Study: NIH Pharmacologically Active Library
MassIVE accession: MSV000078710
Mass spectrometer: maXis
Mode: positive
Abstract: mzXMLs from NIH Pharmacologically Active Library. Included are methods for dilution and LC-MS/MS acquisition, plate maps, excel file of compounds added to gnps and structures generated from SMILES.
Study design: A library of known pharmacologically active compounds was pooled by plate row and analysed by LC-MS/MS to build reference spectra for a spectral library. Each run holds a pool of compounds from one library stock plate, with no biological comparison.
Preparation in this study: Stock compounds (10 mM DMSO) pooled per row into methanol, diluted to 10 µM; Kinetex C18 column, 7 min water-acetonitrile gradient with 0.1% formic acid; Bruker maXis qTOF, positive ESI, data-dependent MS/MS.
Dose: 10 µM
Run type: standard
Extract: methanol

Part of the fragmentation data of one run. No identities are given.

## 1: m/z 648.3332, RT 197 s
131.018 (18), 199.038 (93), 200.041 (14), 201.035 (33), 202.042 (10), 217.050 (22), 243.993 (8), 258.086 (100), 259.086 (25), 260.081 (33)

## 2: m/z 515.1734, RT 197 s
129.019 (31), 175.050 (28), 194.129 (32), 199.040 (40), 201.032 (41), 217.046 (27), 227.116 (31), 234.146 (27), 258.087 (100), 390.926 (28)

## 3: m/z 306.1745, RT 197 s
91.058 (19), 93.068 (31), 99.966 (22), 123.121 (26), 124.112 (100), 137.062 (19), 145.052 (18), 159.070 (35), 165.055 (38), 290.152 (20)

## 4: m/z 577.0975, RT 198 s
98.993 (18), 112.878 (20), 185.115 (100), 205.085 (48), 218.236 (21), 222.112 (69), 223.103 (24), 224.991 (18), 262.951 (18), 519.017 (18)

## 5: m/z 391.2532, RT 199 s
143.087 (66), 147.117 (63), 153.058 (66), 161.129 (65), 183.119 (53), 209.130 (66), 241.118 (55), 250.171 (74), 255.140 (56), 337.215 (100)

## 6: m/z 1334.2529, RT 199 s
107.968 (6), 413.227 (100), 414.228 (19), 414.371 (6), 415.237 (7), 431.242 (10), 859.158 (7), 943.987 (16), 945.019 (9), 988.523 (6)

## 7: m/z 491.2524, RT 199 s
101.001 (29), 280.044 (28), 343.978 (28), 356.406 (32), 413.043 (31), 413.227 (100), 414.236 (40), 415.228 (48), 417.232 (32), 432.274 (32)

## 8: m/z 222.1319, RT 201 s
165.068 (13), 176.061 (11), 178.076 (20), 189.067 (15), 190.076 (11), 202.081 (12), 203.085 (16), 204.092 (25), 205.101 (100), 206.103 (9)

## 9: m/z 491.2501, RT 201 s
140.187 (23), 181.988 (27), 289.143 (23), 373.980 (23), 395.211 (23), 413.232 (100), 414.240 (67), 415.221 (22), 431.239 (47), 475.211 (22)

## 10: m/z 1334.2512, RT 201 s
317.726 (11), 413.228 (100), 414.233 (32), 415.226 (12), 415.267 (10), 431.239 (21), 432.245 (22), 551.820 (11), 943.988 (49), 944.993 (13)

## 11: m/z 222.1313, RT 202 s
127.056 (9), 165.069 (18), 178.077 (29), 179.082 (9), 189.070 (11), 190.077 (36), 202.079 (25), 203.084 (48), 204.092 (50), 205.100 (100)

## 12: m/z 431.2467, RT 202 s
90.942 (54), 95.043 (49), 102.092 (53), 115.062 (63), 216.124 (100), 227.032 (48), 246.308 (64), 256.153 (51), 298.206 (51), 342.931 (52)

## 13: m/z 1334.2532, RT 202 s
170.907 (6), 392.064 (6), 413.228 (100), 413.286 (8), 414.232 (31), 431.240 (18), 432.245 (8), 755.093 (6), 943.987 (31), 945.001 (8)

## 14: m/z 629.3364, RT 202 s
107.087 (12), 139.065 (12), 236.166 (14), 237.076 (15), 239.090 (100), 241.048 (12), 294.918 (12), 322.920 (13), 510.217 (12), 557.144 (12)

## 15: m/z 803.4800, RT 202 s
155.965 (6), 411.410 (6), 413.227 (100), 413.280 (9), 414.225 (18), 415.215 (10), 431.241 (20), 432.240 (15), 517.150 (6), 530.932 (6)

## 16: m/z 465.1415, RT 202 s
173.047 (28), 190.126 (27), 208.095 (100), 248.130 (29), 335.045 (27), 376.058 (33), 387.040 (31), 394.058 (74), 396.054 (59), 397.048 (28)

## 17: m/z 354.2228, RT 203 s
94.085 (23), 118.082 (24), 182.103 (33), 194.098 (32), 207.071 (32), 208.112 (30), 214.171 (24), 221.088 (57), 222.093 (100), 237.133 (69)

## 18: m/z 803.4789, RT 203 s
282.809 (6), 350.424 (5), 410.733 (5), 413.229 (100), 414.232 (26), 415.224 (5), 425.275 (6), 431.242 (9), 432.231 (10), 457.194 (6)

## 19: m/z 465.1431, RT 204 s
121.063 (22), 131.045 (26), 149.079 (34), 158.976 (45), 189.117 (32), 208.094 (100), 209.096 (66), 394.061 (41), 395.081 (24), 396.060 (46)

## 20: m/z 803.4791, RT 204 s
147.003 (5), 179.862 (5), 401.053 (5), 413.229 (100), 414.229 (37), 415.227 (10), 431.240 (24), 432.231 (8), 499.854 (6), 715.319 (4)

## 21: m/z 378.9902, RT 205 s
104.052 (17), 182.966 (13), 182.972 (21), 184.970 (15), 216.124 (10), 261.887 (39), 263.882 (100), 264.885 (15), 265.882 (47), 266.883 (12)

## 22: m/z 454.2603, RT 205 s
107.962 (11), 162.888 (10), 218.951 (12), 395.214 (11), 405.923 (10), 413.096 (11), 413.229 (100), 414.228 (35), 430.941 (12), 431.240 (24)

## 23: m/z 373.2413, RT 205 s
120.053 (38), 120.080 (44), 150.943 (38), 161.140 (43), 167.085 (36), 181.167 (39), 220.033 (32), 261.883 (100), 285.133 (34), 309.227 (40)

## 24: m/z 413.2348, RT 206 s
151.024 (71), 161.069 (83), 164.862 (76), 172.218 (59), 183.039 (100), 205.811 (71), 226.175 (69), 251.110 (77), 274.800 (59), 344.244 (60)

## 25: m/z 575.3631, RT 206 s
99.114 (18), 137.876 (21), 160.196 (18), 185.114 (100), 186.120 (28), 198.101 (18), 238.983 (17), 341.234 (17), 432.225 (17), 512.174 (16)

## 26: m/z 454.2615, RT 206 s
292.221 (5), 353.115 (6), 399.198 (5), 412.655 (7), 413.229 (100), 414.233 (25), 415.220 (10), 416.222 (8), 431.241 (12), 432.235 (7)

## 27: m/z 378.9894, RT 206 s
104.060 (33), 155.950 (28), 182.972 (28), 184.969 (61), 201.045 (28), 216.180 (28), 218.095 (33), 261.884 (30), 263.882 (100), 265.876 (77)

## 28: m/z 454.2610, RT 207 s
155.084 (11), 156.045 (13), 225.165 (13), 304.875 (11), 338.215 (11), 356.236 (11), 413.229 (100), 414.235 (34), 431.236 (19), 432.249 (26)

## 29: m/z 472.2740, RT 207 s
68.893 (42), 133.104 (56), 169.010 (42), 202.107 (52), 281.886 (46), 311.078 (46), 410.366 (64), 413.230 (100), 414.232 (93), 431.240 (97)

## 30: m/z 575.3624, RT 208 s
185.115 (100), 187.060 (16), 263.187 (16), 285.180 (24), 296.212 (15), 328.160 (24), 337.213 (22), 383.030 (16), 414.246 (19), 494.224 (19)

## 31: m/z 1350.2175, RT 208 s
197.077 (28), 201.065 (25), 223.061 (21), 338.252 (26), 413.228 (32), 428.298 (20), 429.204 (100), 714.234 (24), 898.929 (20), 903.170 (21)

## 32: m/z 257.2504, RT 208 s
114.004 (30), 129.023 (100), 131.020 (27), 157.088 (28), 168.969 (31), 198.126 (40), 199.040 (44), 201.028 (28), 211.130 (27), 240.172 (41)

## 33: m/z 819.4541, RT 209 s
245.064 (33), 338.893 (36), 402.806 (32), 429.203 (100), 430.207 (36), 455.264 (36), 614.151 (36), 653.729 (39), 657.633 (35), 800.646 (33)

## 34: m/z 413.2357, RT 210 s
101.057 (100), 123.115 (97), 168.920 (81), 185.132 (70), 196.971 (81), 235.024 (65), 249.065 (84), 323.102 (63), 358.016 (86), 361.879 (100)

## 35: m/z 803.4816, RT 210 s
131.159 (1), 144.067 (1), 255.965 (1), 300.117 (1), 301.113 (1), 413.230 (100), 414.232 (21), 415.237 (4), 431.242 (20), 432.243 (4)

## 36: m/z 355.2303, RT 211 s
105.072 (57), 121.102 (54), 131.081 (51), 139.817 (54), 169.100 (56), 179.089 (60), 181.046 (72), 181.102 (66), 187.109 (100), 227.111 (57)

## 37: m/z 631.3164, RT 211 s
149.825 (22), 181.048 (22), 199.052 (29), 239.088 (34), 241.068 (100), 241.136 (20), 413.225 (38), 414.217 (21), 431.247 (20), 445.172 (25)

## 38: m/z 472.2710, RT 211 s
88.860 (32), 208.093 (37), 237.109 (29), 239.115 (29), 337.215 (43), 338.160 (31), 367.194 (37), 411.189 (52), 413.231 (100), 414.239 (32)

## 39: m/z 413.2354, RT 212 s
183.131 (73), 193.141 (78), 206.151 (100), 217.032 (67), 231.068 (67), 284.837 (66), 326.996 (73), 337.213 (60), 365.161 (63), 381.407 (64)

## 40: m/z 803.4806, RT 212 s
356.230 (2), 400.372 (2), 413.228 (100), 414.232 (25), 415.235 (5), 431.241 (20), 432.234 (6), 485.032 (2), 801.067 (2), 801.477 (2)

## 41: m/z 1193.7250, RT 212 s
223.046 (24), 251.893 (24), 290.705 (26), 413.230 (100), 414.238 (47), 415.227 (30), 521.550 (25), 725.602 (26), 746.411 (24), 870.583 (39)

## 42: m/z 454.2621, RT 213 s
147.975 (7), 173.136 (8), 238.051 (8), 413.231 (100), 414.176 (7), 414.236 (25), 415.230 (8), 415.275 (7), 431.237 (21), 432.242 (17)

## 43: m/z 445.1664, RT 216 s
139.028 (24), 201.053 (26), 242.087 (29), 267.066 (29), 279.064 (30), 293.079 (27), 359.252 (22), 411.130 (35), 428.130 (100), 429.135 (32)

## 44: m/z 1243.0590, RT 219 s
178.093 (19), 179.105 (20), 180.036 (23), 276.974 (39), 289.973 (34), 305.005 (100), 322.030 (33), 833.245 (22), 999.398 (18), 1069.709 (19)

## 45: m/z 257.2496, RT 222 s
114.000 (69), 125.133 (68), 129.024 (75), 130.021 (71), 131.015 (75), 131.043 (74), 138.967 (65), 182.106 (62), 184.107 (66), 215.075 (100)

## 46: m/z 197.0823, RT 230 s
120.965 (48), 121.067 (60), 134.938 (51), 138.961 (45), 139.122 (17), 140.062 (47), 149.027 (47), 156.966 (100), 174.985 (31), 182.098 (46)

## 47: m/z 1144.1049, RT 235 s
141.991 (17), 157.852 (15), 223.094 (100), 259.057 (15), 388.856 (17), 779.638 (15), 848.301 (20), 940.909 (16), 943.995 (19), 944.056 (15)

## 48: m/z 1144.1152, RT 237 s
223.096 (100), 223.129 (27), 224.082 (25), 387.275 (26), 445.234 (23), 447.252 (23), 473.880 (24), 726.718 (40), 821.765 (25), 945.016 (28)

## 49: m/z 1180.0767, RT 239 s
232.760 (20), 244.724 (19), 259.057 (100), 259.137 (19), 260.063 (38), 260.144 (20), 510.087 (16), 778.194 (15), 943.958 (43), 944.006 (33)

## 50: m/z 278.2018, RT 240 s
69.027 (8), 103.054 (8), 111.068 (100), 122.099 (9), 137.085 (13), 150.093 (12), 151.095 (13), 152.104 (31), 209.137 (12), 263.181 (20)

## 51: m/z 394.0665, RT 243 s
120.091 (29), 149.027 (33), 149.083 (33), 159.120 (37), 159.977 (30), 160.975 (29), 208.101 (100), 218.022 (34), 221.968 (34), 365.116 (31)

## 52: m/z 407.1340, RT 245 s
119.046 (14), 150.092 (100), 158.977 (74), 160.973 (44), 190.120 (56), 289.180 (15), 321.220 (13), 336.053 (54), 337.060 (30), 338.053 (19)

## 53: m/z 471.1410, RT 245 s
149.084 (16), 160.973 (20), 162.971 (33), 189.115 (16), 190.085 (14), 208.096 (100), 209.101 (44), 397.059 (24), 398.054 (56), 399.055 (18)

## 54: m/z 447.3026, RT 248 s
153.068 (17), 165.080 (19), 166.074 (17), 210.106 (18), 217.781 (20), 223.078 (100), 228.081 (18), 251.925 (18), 280.128 (19), 296.163 (94)

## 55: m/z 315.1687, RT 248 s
165.068 (34), 166.079 (100), 167.088 (12), 171.115 (18), 183.083 (13), 193.091 (12), 201.045 (49), 202.043 (14), 203.046 (16), 204.047 (14)

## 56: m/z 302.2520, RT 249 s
74.049 (7), 96.082 (7), 98.097 (100), 99.099 (12), 117.069 (21), 155.086 (7), 185.048 (7), 198.128 (8), 221.876 (7), 244.195 (7)

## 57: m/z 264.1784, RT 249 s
115.056 (30), 116.059 (20), 154.079 (36), 155.087 (32), 178.075 (28), 190.075 (21), 191.085 (100), 202.080 (19), 203.085 (29), 205.099 (32)

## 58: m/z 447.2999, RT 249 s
120.840 (33), 175.965 (28), 181.066 (44), 212.999 (28), 223.074 (72), 224.099 (28), 293.733 (34), 296.166 (100), 297.171 (30), 429.134 (29)

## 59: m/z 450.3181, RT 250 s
94.019 (10), 107.904 (10), 197.096 (21), 223.077 (19), 224.081 (19), 228.076 (15), 280.137 (12), 296.168 (100), 297.165 (19), 376.216 (10)

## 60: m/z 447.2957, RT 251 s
75.092 (19), 108.853 (18), 195.081 (26), 223.071 (20), 228.081 (19), 251.101 (20), 296.164 (54), 346.056 (21), 428.142 (20), 447.292 (100)

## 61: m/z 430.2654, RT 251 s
56.913 (32), 91.065 (44), 121.067 (73), 122.070 (56), 133.954 (32), 148.927 (26), 149.096 (100), 193.057 (34), 316.086 (26), 371.180 (36)

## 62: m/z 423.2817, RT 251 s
121.076 (38), 190.102 (23), 201.019 (23), 202.107 (27), 231.119 (26), 231.150 (100), 232.159 (44), 255.020 (27), 326.869 (26), 356.245 (25)

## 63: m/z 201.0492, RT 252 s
108.142 (8), 115.052 (9), 130.069 (7), 151.004 (9), 165.069 (100), 166.077 (37), 167.091 (8), 170.099 (7), 196.050 (10), 201.050 (7)

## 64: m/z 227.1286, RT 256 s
145.072 (16), 152.063 (64), 153.070 (100), 154.072 (18), 163.056 (14), 165.068 (16), 181.063 (48), 182.081 (18), 183.072 (14), 196.083 (20)

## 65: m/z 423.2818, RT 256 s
105.070 (9), 121.077 (45), 189.082 (11), 190.107 (25), 231.150 (100), 232.151 (32), 284.176 (10), 313.197 (14), 334.226 (9), 351.087 (12)

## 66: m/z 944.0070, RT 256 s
195.043 (79), 207.212 (77), 241.064 (81), 276.932 (79), 288.146 (81), 361.274 (83), 478.158 (100), 488.787 (96), 552.864 (83), 591.996 (79)

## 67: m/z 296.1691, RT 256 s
134.902 (23), 153.029 (23), 153.071 (35), 154.077 (36), 165.034 (24), 165.068 (100), 181.068 (41), 223.077 (32), 228.081 (39), 282.150 (24)

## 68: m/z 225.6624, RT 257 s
86.862 (25), 91.060 (22), 98.097 (46), 100.937 (23), 152.064 (100), 153.070 (53), 156.060 (22), 181.064 (60), 182.069 (78), 195.085 (52)

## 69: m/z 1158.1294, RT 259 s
129.983 (15), 201.056 (14), 237.108 (100), 238.112 (39), 239.112 (15), 239.136 (14), 266.172 (14), 780.655 (15), 880.140 (15), 948.893 (12)

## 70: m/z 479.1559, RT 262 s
49.990 (15), 131.050 (15), 158.977 (38), 160.973 (20), 162.091 (22), 222.112 (100), 263.145 (20), 408.079 (45), 409.083 (21), 410.074 (31)

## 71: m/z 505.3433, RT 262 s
161.092 (58), 162.918 (90), 182.187 (100), 195.936 (93), 240.916 (63), 342.242 (70), 369.874 (67), 398.058 (88), 446.810 (68), 447.281 (63)

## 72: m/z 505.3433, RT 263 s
202.107 (77), 251.938 (85), 252.175 (84), 294.863 (79), 295.209 (89), 311.883 (77), 346.204 (77), 372.950 (75), 414.902 (100), 452.800 (75)

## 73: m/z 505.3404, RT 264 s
144.095 (100), 219.081 (68), 292.942 (74), 331.220 (70), 367.898 (70), 373.835 (89), 383.657 (73), 448.499 (82), 474.102 (71), 503.536 (71)

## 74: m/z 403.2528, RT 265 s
145.050 (45), 159.111 (56), 193.141 (54), 197.130 (90), 209.136 (51), 211.114 (45), 251.148 (57), 291.174 (61), 339.235 (67), 367.230 (100)

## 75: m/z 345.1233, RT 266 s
164.926 (8), 165.072 (14), 208.031 (12), 210.049 (100), 211.052 (21), 212.041 (31), 215.036 (7), 245.017 (68), 246.025 (18), 247.014 (27)

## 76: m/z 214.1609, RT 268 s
114.093 (24), 128.878 (24), 144.072 (29), 156.083 (24), 157.088 (31), 170.099 (27), 171.105 (100), 172.113 (40), 184.097 (27), 185.111 (30)

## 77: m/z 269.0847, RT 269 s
107.050 (46), 118.043 (45), 181.066 (39), 197.062 (94), 213.093 (64), 225.060 (56), 237.053 (45), 253.051 (37), 254.056 (82), 269.083 (100)

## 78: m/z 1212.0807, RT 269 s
139.014 (11), 291.063 (100), 292.064 (21), 293.070 (18), 388.036 (9), 654.121 (12), 806.966 (10), 933.768 (16), 952.152 (10), 978.195 (10)

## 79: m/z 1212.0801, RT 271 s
216.081 (7), 250.179 (7), 291.064 (100), 292.063 (27), 293.061 (19), 293.938 (7), 723.054 (8), 927.017 (7), 944.001 (10), 1025.839 (7)

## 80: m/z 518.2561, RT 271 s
107.935 (27), 128.987 (22), 141.037 (28), 250.179 (100), 251.118 (29), 252.934 (24), 264.868 (28), 291.063 (31), 382.956 (26), 489.897 (22)

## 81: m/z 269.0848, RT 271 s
137.026 (26), 181.060 (28), 195.083 (43), 197.058 (62), 198.062 (35), 225.052 (55), 226.065 (67), 253.049 (31), 254.057 (27), 269.083 (100)

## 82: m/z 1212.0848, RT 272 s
79.964 (17), 250.165 (16), 273.074 (16), 289.180 (16), 291.063 (100), 292.056 (17), 739.128 (15), 882.972 (15), 1024.259 (19), 1158.024 (15)

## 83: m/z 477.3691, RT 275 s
224.016 (9), 250.137 (12), 250.179 (100), 251.120 (29), 251.178 (33), 251.218 (10), 258.916 (10), 265.880 (9), 349.891 (11), 410.103 (9)

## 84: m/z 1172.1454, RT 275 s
110.060 (18), 137.136 (13), 163.071 (13), 251.124 (100), 252.133 (12), 667.740 (13), 706.721 (12), 736.699 (16), 747.466 (12), 943.982 (19)

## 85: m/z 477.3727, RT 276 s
152.038 (9), 165.930 (9), 184.818 (8), 202.110 (8), 242.946 (10), 250.176 (100), 251.130 (17), 251.178 (16), 252.191 (11), 423.237 (9)

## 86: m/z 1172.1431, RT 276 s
227.065 (35), 251.125 (100), 252.132 (71), 253.136 (29), 334.101 (28), 621.823 (32), 728.575 (32), 774.046 (27), 943.986 (53), 1147.446 (39)

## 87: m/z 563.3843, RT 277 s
129.988 (42), 204.949 (38), 250.173 (100), 251.182 (70), 285.120 (43), 337.089 (39), 401.077 (42), 433.698 (49), 516.037 (37), 560.415 (37)

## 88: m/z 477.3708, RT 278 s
157.990 (8), 159.115 (9), 184.080 (10), 188.063 (13), 250.175 (100), 250.222 (8), 251.173 (16), 269.027 (10), 290.892 (8), 429.200 (9)

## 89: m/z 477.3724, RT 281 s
136.006 (31), 154.881 (35), 159.118 (32), 208.952 (31), 212.953 (35), 250.181 (100), 251.164 (27), 290.906 (31), 367.982 (35), 430.277 (28)

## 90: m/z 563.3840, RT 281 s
273.169 (5), 278.172 (4), 349.977 (4), 365.242 (4), 379.982 (4), 384.863 (4), 395.885 (4), 487.340 (4), 548.898 (5), 563.378 (100)

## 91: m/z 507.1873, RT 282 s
158.977 (52), 160.972 (31), 208.095 (100), 209.101 (28), 248.129 (29), 250.144 (44), 394.062 (42), 396.051 (23), 436.106 (44), 438.100 (27)

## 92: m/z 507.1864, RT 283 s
158.976 (22), 160.972 (15), 189.118 (16), 208.097 (100), 248.130 (23), 250.146 (18), 394.060 (16), 436.104 (26), 437.110 (13), 438.100 (15)

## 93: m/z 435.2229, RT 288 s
135.084 (50), 147.080 (100), 154.076 (43), 159.078 (40), 185.096 (65), 222.101 (47), 223.112 (53), 235.113 (46), 237.130 (62), 291.171 (46)

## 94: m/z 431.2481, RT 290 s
121.066 (40), 131.089 (46), 147.084 (100), 155.081 (43), 158.074 (43), 173.099 (63), 185.102 (33), 222.106 (39), 224.122 (33), 249.124 (36)

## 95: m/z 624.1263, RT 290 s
188.004 (79), 335.049 (100), 337.042 (82), 551.053 (50), 552.050 (40), 553.041 (89), 554.039 (44), 555.031 (63), 621.422 (79), 622.421 (62)

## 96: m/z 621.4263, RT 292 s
194.052 (92), 217.039 (100), 219.146 (98), 308.049 (98), 426.175 (88), 429.275 (88), 470.788 (98), 487.324 (86), 520.165 (96), 533.697 (92)

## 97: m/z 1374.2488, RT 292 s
250.172 (13), 408.317 (14), 453.223 (19), 454.227 (15), 454.292 (15), 471.234 (25), 905.193 (16), 943.991 (100), 944.991 (16), 1045.201 (13)

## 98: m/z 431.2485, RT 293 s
135.080 (57), 147.081 (100), 158.075 (34), 168.052 (35), 168.101 (36), 209.102 (42), 213.124 (64), 226.135 (39), 250.134 (33), 263.145 (36)

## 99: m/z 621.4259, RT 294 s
124.075 (2), 188.014 (2), 240.888 (2), 280.944 (2), 288.994 (2), 323.156 (2), 326.258 (2), 511.189 (2), 605.715 (2), 621.417 (100)

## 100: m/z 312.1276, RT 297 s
170.221 (25), 178.068 (31), 194.066 (33), 208.076 (28), 250.085 (47), 264.071 (30), 266.075 (70), 267.053 (26), 282.078 (100), 297.095 (35)
